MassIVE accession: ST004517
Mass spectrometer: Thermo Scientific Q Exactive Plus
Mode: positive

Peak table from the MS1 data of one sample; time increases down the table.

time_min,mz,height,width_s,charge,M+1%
13.53,480.3440,4.6e5,3,-,-
13.54,599.4355,1.1e6,3,-,-
13.54,477.3391,5.1e5,6,2,68
13.54,515.3178,4.4e5,3,-,-
13.55,144.9819,3.6e6,26,1,5
13.55,555.4092,2.3e6,3,1,29
13.55,577.3907,2.2e6,4,1,32
13.55,500.3588,9.9e5,3,-,-
13.55,570.4201,9.4e5,4,-,-
13.57,614.4092,2.6e6,5,1,32
13.57,526.3933,1.6e6,5,1,26
13.57,598.3787,6.6e5,4,-,-
13.57,656.4567,5.3e5,5,-,-
13.58,329.2678,2.4e6,4,1,17
13.58,281.2468,2.2e6,3,-,-
13.58,311.2573,1.9e6,5,1,18
13.58,478.3469,1.9e6,3,2,49
13.58,346.2943,7.9e5,3,-,-
13.58,263.2363,7.4e5,5,-,-
13.58,279.2311,5.4e5,4,-,-
13.58,512.4134,5.3e5,3,-,-
13.59,482.3686,1.9e6,3,1,27
13.59,468.3878,1.6e6,3,-,-
13.59,89.0598,1.4e6,3,-,-
13.59,89.0583,1.3e6,3,-,-
13.59,85.1014,1.0e6,4,-,-
13.59,631.4488,9.9e5,4,2,73
13.59,269.2080,9.6e5,3,-,-
13.59,85.0999,9.5e5,4,-,-
13.59,277.1791,8.9e5,2,-,-
13.59,247.2262,7.9e5,3,-,-
13.59,653.4621,6.2e5,6,2,96
13.59,133.0857,6.2e5,2,-,-
13.59,385.2551,4.9e5,2,-,-
13.59,528.3751,4.9e5,7,-,-
13.59,283.1746,4.8e5,3,-,-
13.59,685.4710,4.6e5,6,1,37
13.59,107.0699,4.2e5,3,-,-
13.61,790.5864,3.7e6,6,1,58
13.61,424.3619,2.2e6,3,-,-
13.61,195.1222,1.7e6,5,-,-
13.61,380.3354,1.4e6,3,-,-
13.61,239.1485,1.2e6,3,-,-
13.61,609.4359,1.0e6,5,2,105
13.61,707.4536,6.9e5,5,-,-
13.61,447.8209,6.5e5,3,2,51
13.61,795.5416,6.2e5,6,1,45
13.61,387.2838,5.9e5,8,2,49
13.61,675.4760,5.1e5,6,-,-
13.61,410.3465,5.0e5,3,-,-
13.61,686.4289,4.7e5,4,-,-
13.61,773.5600,4.3e5,6,1,58
13.61,572.4000,4.3e5,8,2,103
13.61,487.3234,4.2e5,3,-,-
13.61,417.2605,4.2e5,3,-,-
13.61,550.3857,4.0e5,6,2,66
13.62,438.3417,2.1e6,5,1,22
13.62,425.8075,1.5e6,2,-,-
13.62,850.6074,1.1e6,2,-,-
13.62,272.2580,9.5e5,3,-,-
13.62,344.2553,8.6e5,3,-,-
13.62,99.0135,7.0e5,15,-,-
13.62,443.2973,4.4e5,4,-,-
13.63,573.3023,1.6e6,6,1,28
13.63,587.4228,8.7e5,6,2,60
13.63,436.7991,4.6e5,3,-,-
13.63,541.5371,4.4e5,49,-,-
13.65,806.5819,3.5e6,3,1,48
13.65,412.3081,3.4e6,3,2,49
13.65,405.2606,2.4e6,3,1,23
13.65,488.3572,2.0e6,3,-,-
13.65,555.2919,1.5e6,6,1,30
13.65,227.1276,1.5e6,2,-,-
13.65,403.7947,1.4e6,2,2,48
13.65,383.2786,1.3e6,3,-,-
13.65,414.7859,1.0e6,2,-,-
13.65,394.3159,9.3e5,4,-,-
13.65,449.2865,6.9e5,2,-,-
13.65,121.0646,6.1e5,3,-,-
13.65,595.2844,5.3e5,6,-,-
13.65,468.3074,4.8e5,4,-,-
13.66,565.4098,1.0e6,6,2,59
13.66,219.1743,8.5e5,3,-,-
13.66,835.1824,7.2e5,2,-,-
13.66,830.2275,5.9e5,2,-,-
13.66,384.3103,5.5e5,3,-,-
13.67,628.4257,1.8e6,5,1,34
13.67,381.7819,6.6e5,3,-,-
13.67,373.2689,5.0e5,3,-,-
13.69,543.3967,9.9e5,7,2,56
13.70,473.3618,9.0e5,3,1,32
13.70,270.2425,7.4e5,3,-,-
13.70,723.4855,6.4e5,3,1,38
13.70,510.3541,5.6e5,4,-,-
13.70,455.3512,4.7e5,3,-,-
13.70,644.4571,4.3e5,5,1,35
13.71,521.3836,1.2e6,6,2,62
13.71,600.4308,8.0e5,5,1,32
13.71,700.4830,6.8e5,6,1,28
13.71,515.3185,5.0e5,5,1,29
13.71,492.3446,4.3e5,3,-,-
13.72,679.4591,1.3e6,3,1,37
13.72,499.3713,1.3e6,6,2,51
13.72,556.4048,1.3e6,5,1,24
13.72,716.5143,1.2e6,8,1,39
13.72,657.4776,1.0e6,3,1,37
13.72,470.3319,5.1e5,3,-,-
13.72,331.2839,4.1e5,3,-,-
13.74,788.5712,7.4e5,7,1,46
13.74,572.3999,4.9e5,5,2,57
13.75,635.4330,2.5e6,3,1,35
13.75,613.4512,2.1e6,3,1,35
13.76,550.3863,5.7e5,6,2,57
13.76,500.3596,4.7e5,3,-,-
13.78,279.1587,3.0e6,4,1,19
13.78,149.0231,2.2e6,3,-,-
13.78,478.3468,1.4e6,3,2,63
13.78,477.3574,1.2e6,7,2,47
13.78,269.2471,6.9e5,3,-,-
13.78,528.3734,5.8e5,6,2,71
13.78,301.1406,5.4e5,4,-,-
13.79,214.2161,2.7e6,3,-,-
13.79,456.3340,2.5e6,4,2,50
13.79,862.6069,4.7e5,9,1,50
13.80,672.4514,2.5e6,5,1,36
13.80,672.4873,2.1e6,3,1,31
13.80,791.1565,1.3e6,3,1,49
13.80,769.1745,8.7e5,3,-,-
13.80,228.2319,8.6e5,3,-,-
13.80,570.4559,8.2e5,3,-,-
13.80,506.3596,7.0e5,5,2,55
13.80,563.3543,5.6e5,3,-,-
13.80,485.3538,4.0e5,8,-,-
13.82,336.2739,2.4e6,3,-,-
13.82,341.2294,2.1e6,3,-,-
13.82,319.2475,8.2e5,3,-,-
13.82,425.8073,8.0e5,3,-,-
13.82,297.2419,7.5e5,5,-,-
13.82,484.3468,7.2e5,5,2,44
13.82,704.4952,5.4e5,5,-,-
13.82,702.4983,4.8e5,3,-,-
13.83,628.4617,3.7e6,4,1,38
13.83,385.2553,3.5e6,4,-,-
13.83,526.4304,1.7e6,3,-,-
13.83,363.2735,9.6e5,3,-,-
13.83,412.3075,9.6e5,3,-,-
13.83,644.4569,8.9e5,4,-,-
13.83,403.7947,8.3e5,2,-,-
13.83,110.5215,7.8e5,11,-,-
13.83,463.3418,7.1e5,4,-,-
13.83,519.3282,6.9e5,3,-,-
13.83,658.4715,5.8e5,3,-,-
13.83,682.4836,5.3e5,8,-,-
13.83,688.4830,4.7e5,7,-,-
13.84,512.3779,3.0e6,5,1,28
13.84,806.5814,2.2e6,4,1,45
13.84,556.4045,2.0e6,5,1,26
13.84,600.4303,1.2e6,4,-,-
13.84,89.0584,9.7e5,6,-,-
13.84,290.2683,5.7e5,3,-,-
13.84,407.2995,4.3e5,5,-,-
13.86,760.5396,3.6e6,7,1,46
13.86,482.4035,3.2e6,3,1,29
13.86,303.1800,1.6e6,2,-,-
13.86,429.2814,1.5e6,3,1,24
13.86,515.3174,1.1e6,4,-,-
13.86,85.1000,7.1e5,6,-,-
13.86,331.2835,6.9e5,3,-,-
13.86,473.3072,6.6e5,6,1,31
13.86,89.0599,6.0e5,8,-,-
13.86,765.4957,4.0e5,6,1,50
13.87,510.3624,1.5e6,4,1,20
13.87,723.4849,9.7e5,6,-,-
13.87,660.4692,6.5e5,6,2,49
13.87,85.1015,5.3e5,6,-,-
13.87,482.3224,4.9e5,3,-,-
13.88,438.3779,2.7e6,3,1,24
13.88,551.3931,4.6e5,3,-,-
13.90,848.6282,2.6e6,9,1,47
13.90,679.4588,1.8e6,3,-,-
13.90,529.3805,1.1e6,3,-,-
13.90,545.3649,7.3e5,3,-,-
13.90,638.4573,7.1e5,7,2,78
13.90,632.3995,6.8e5,2,-,-
13.90,416.8067,4.4e5,9,-,-
13.90,291.2312,4.3e5,3,-,-
13.91,635.4327,2.0e6,4,1,35
13.91,394.3519,1.7e6,3,-,-
13.91,480.3074,1.6e6,6,1,25
13.91,353.2678,1.5e6,3,-,-
13.91,588.3721,1.2e6,2,-,-
13.91,424.8180,1.2e6,8,1,16
13.91,616.4433,8.6e5,7,2,62
13.92,507.3676,2.3e6,4,2,52
13.92,686.4673,1.5e6,5,1,38
13.92,613.4509,9.8e5,6,-,-
13.92,350.3259,9.0e5,2,-,-
13.92,501.3388,7.7e5,4,-,-
13.93,591.4066,3.7e6,3,1,35
13.93,544.3466,1.8e6,2,1,39
13.93,569.4249,1.8e6,3,-,-
13.93,265.2523,1.2e6,2,-,-
13.93,433.3316,7.0e5,6,2,52
13.93,524.3700,6.5e5,5,-,-
13.95,705.4017,1.2e6,2,-,-
13.95,700.4461,1.2e6,4,1,46
13.95,600.4310,1.1e6,4,-,-
13.95,359.3149,7.6e5,3,-,-
13.95,435.8092,6.5e5,8,-,-
13.95,425.3190,5.0e5,6,-,-
13.96,525.3985,3.4e6,3,1,29
13.96,732.5452,2.4e6,7,1,35
13.96,457.3126,2.4e6,3,-,-
13.96,758.5242,9.3e5,5,1,40
13.96,261.2421,7.4e5,7,-,-
13.96,570.4565,5.5e5,3,-,-
13.96,623.4328,4.8e5,5,2,48
13.97,500.3210,1.9e6,3,-,-
13.97,526.4303,1.4e6,3,1,27
13.97,594.4309,9.9e5,8,2,64
13.97,465.8197,9.5e5,3,-,-
13.97,441.3721,8.5e5,3,-,-
13.97,454.8286,8.1e5,2,-,-
13.97,908.6488,8.0e5,2,-,-
13.97,764.4780,6.7e5,3,-,-
13.97,442.3758,4.1e5,3,-,-
13.99,413.2865,3.7e6,3,1,20
13.99,556.4050,2.5e6,3,1,25
13.99,482.4037,2.1e6,3,-,-
13.99,774.5555,1.3e6,5,1,44
13.99,85.1000,1.3e6,4,-,-
13.99,85.1015,1.1e6,4,-,-
13.99,572.4173,1.1e6,7,2,69
13.99,97.4243,8.4e5,5,-,-
13.99,391.3044,8.1e5,2,-,-
13.99,436.3630,7.0e5,3,-,-
13.99,601.4193,5.5e5,3,2,47
13.99,423.8103,5.4e5,6,2,30
13.99,934.6443,5.4e5,14,1,51
13.99,89.0583,5.2e5,4,-,-
13.99,693.4735,5.1e5,5,-,-
13.99,519.8779,4.2e5,8,-,-
13.99,568.4012,4.0e5,5,3,73
14.00,438.3781,2.7e6,3,1,25
14.00,864.6230,2.3e6,3,1,50
14.00,550.4040,1.4e6,7,2,51
14.00,432.8150,1.2e6,3,2,59
14.00,443.8065,1.1e6,3,2,53
14.00,165.1118,1.0e6,3,-,-
14.00,394.3518,1.0e6,4,-,-
14.00,846.6130,9.6e5,6,1,32
14.00,579.4070,5.9e5,6,2,51
14.00,553.7240,5.1e5,5,-,-
14.00,424.3626,4.9e5,4,-,-
14.01,456.2947,2.0e6,5,1,31
14.01,461.2500,9.9e5,2,-,-
14.01,504.3050,4.1e5,4,-,-
14.03,369.2606,1.2e6,2,-,-
14.03,676.4254,9.6e5,5,1,38
14.03,702.4985,4.7e5,5,-,-
14.04,419.3158,3.3e6,5,2,38
14.04,730.4934,1.7e6,6,1,35
14.04,410.8025,1.4e6,3,2,53
14.04,421.7935,1.4e6,3,2,49
14.04,528.3910,1.3e6,8,2,68
14.04,283.2241,9.8e5,5,-,-
14.04,228.2321,9.3e5,4,-,-
14.04,432.3235,4.8e5,8,-,-
14.05,111.0200,3.2e6,16,-,-
14.05,632.3996,1.5e6,3,1,41
14.05,506.3784,1.3e6,7,2,58
14.05,388.7896,1.0e6,2,-,-
14.05,658.4725,7.4e5,5,1,31
14.05,781.5275,7.3e5,3,1,43
14.05,462.3343,5.5e5,3,2,47
14.05,380.2765,5.1e5,2,-,-
14.05,557.3944,5.0e5,5,2,67
14.05,86.2846,4.2e5,2,-,-
14.07,320.2791,2.1e6,4,-,-
14.07,564.2946,1.0e6,3,-,-
14.07,614.4464,9.6e5,5,-,-
14.07,605.4222,6.5e5,6,-,-
14.07,535.3807,6.4e5,6,2,54
14.08,588.3730,2.1e6,3,1,35
14.08,440.3213,6.8e5,3,-,-
14.08,142.1589,6.7e5,100,-,-
14.08,429.2817,5.5e5,2,-,-
14.08,715.5188,4.0e5,3,-,-
14.09,737.5006,1.1e6,4,1,44
14.09,81.3929,7.8e5,3,-,-
14.09,513.3678,6.1e5,5,2,59
14.10,100.1119,9.7e5,72,-,-
14.10,128.1431,6.3e5,104,-,-
14.10,122.0962,5.1e5,97,-,-
14.10,430.2950,4.1e5,3,-,-
14.12,544.3468,2.8e6,3,1,35
14.12,380.3000,2.5e6,3,-,-
14.12,693.4745,2.0e6,3,1,39
14.12,484.3650,1.1e6,9,2,49
14.12,671.4928,7.2e5,3,1,42
14.12,491.3548,7.1e5,6,2,39
14.12,507.3673,6.4e5,4,2,39
14.12,539.4141,6.0e5,5,-,-
14.12,549.3020,5.3e5,3,-,-
14.13,774.5550,6.3e5,3,-,-
14.14,818.5815,2.4e6,8,1,46
14.14,627.4667,1.6e6,3,-,-
14.14,200.2005,1.2e6,3,1,14
14.14,485.3544,1.0e6,4,2,54
14.14,658.4724,5.8e5,6,-,-
14.14,665.4226,4.3e5,4,-,-
14.16,111.0200,3.7e6,14,-,-
14.16,514.4207,2.7e6,4,-,-
14.16,730.5294,1.9e6,3,-,-
14.16,505.2760,1.8e6,3,-,-
14.16,463.3417,1.7e6,4,2,56
14.16,336.2738,8.2e5,2,-,-
14.16,136.0213,6.3e5,52,-,-
14.16,689.4918,4.8e5,8,2,89
14.16,338.3412,4.3e5,69,-,-
14.17,583.4405,3.0e6,3,1,32
14.17,394.3155,1.9e6,4,1,27
14.17,399.2710,1.1e6,4,1,22
14.17,614.4460,1.1e6,5,1,48
14.17,626.4254,5.4e5,3,-,-
14.17,667.9792,4.3e5,8,-,-
14.17,102.1276,4.0e5,76,-,-
14.18,686.5034,3.0e6,4,1,38
14.18,482.3677,2.7e6,5,1,24
14.18,441.3289,2.6e6,3,2,36
14.18,438.3418,2.6e6,5,1,23
14.18,744.5088,1.0e6,6,1,52
14.18,443.2970,8.3e5,5,1,21
14.18,864.6234,5.2e5,3,-,-
14.18,564.4028,5.2e5,6,2,76
14.18,487.3229,4.3e5,6,-,-
14.20,419.3158,5.1e5,4,-,-
14.21,570.4200,1.6e6,6,1,34
14.21,820.5967,1.1e6,4,1,53
14.21,584.4721,1.0e6,3,-,-
14.21,667.4777,6.3e5,8,-,-
14.21,577.3699,5.6e5,3,1,46
14.21,445.3261,4.8e5,9,2,51
14.21,293.2470,4.5e5,4,-,-
14.22,453.8390,1.7e6,9,2,57
14.22,464.8300,1.1e6,9,2,50
14.22,470.3497,1.0e6,5,2,49
14.22,174.1275,1.0e6,154,-,-
14.22,511.4031,9.1e5,4,-,-
14.22,589.3014,8.9e5,4,1,52
14.22,645.4649,7.7e5,6,2,61
14.22,816.5653,7.2e5,6,1,49
14.22,646.4138,7.1e5,5,1,33
14.22,355.2446,4.3e5,3,-,-
14.24,776.5712,2.8e6,4,1,33
14.24,540.4454,2.4e6,3,1,28
14.24,906.6702,1.7e6,9,1,60
14.24,623.4519,9.2e5,8,2,71
14.24,513.3669,4.9e5,5,-,-
14.24,97.4243,4.7e5,11,-,-
14.25,526.3938,1.9e6,9,1,27
14.25,448.3369,1.2e6,5,-,-
14.25,602.3884,1.1e6,3,-,-
14.25,520.5078,9.5e5,18,1,39
14.25,737.5000,5.6e5,2,-,-
14.25,558.3981,4.4e5,11,-,-
14.26,280.2629,1.4e6,2,-,-
14.26,467.3768,1.0e6,4,-,-
14.26,85.1001,9.5e5,8,-,-
14.26,702.4983,5.2e5,4,-,-
14.26,489.3168,4.9e5,3,-,-
14.28,466.3282,2.8e6,5,1,27
14.28,526.3127,2.1e6,5,1,27
14.28,482.3980,9.5e5,2,-,-
14.28,558.3627,8.4e5,3,-,-
14.28,693.4744,7.8e5,3,-,-
14.28,601.4385,7.8e5,9,2,90
14.28,318.6943,7.6e5,3,-,-
14.28,536.3883,6.1e5,5,-,-
14.29,560.5001,1.8e6,14,1,42
14.29,788.5343,1.5e6,5,1,45
14.29,649.4479,1.4e6,3,1,36
14.29,658.4722,1.2e6,4,-,-
14.29,459.3824,1.0e6,4,-,-
14.29,559.3810,1.0e6,3,-,-
14.29,834.6122,8.4e5,6,1,45
14.29,832.5970,6.8e5,7,1,49
14.29,85.1015,5.8e5,6,-,-
14.29,383.3302,5.3e5,3,-,-
14.30,482.3677,2.2e6,3,-,-
14.30,514.3758,1.2e6,4,2,49
14.30,579.4256,1.0e6,9,2,60
14.30,586.4148,4.9e5,6,-,-
14.30,904.6549,4.3e5,9,-,-
14.30,583.4407,4.1e5,3,-,-
14.31,605.4222,1.6e6,4,1,31
14.31,408.3677,1.3e6,4,1,22
14.31,515.3545,1.2e6,3,-,-
14.31,514.3364,7.1e5,3,-,-
14.33,98.5119,3.3e6,14,-,-
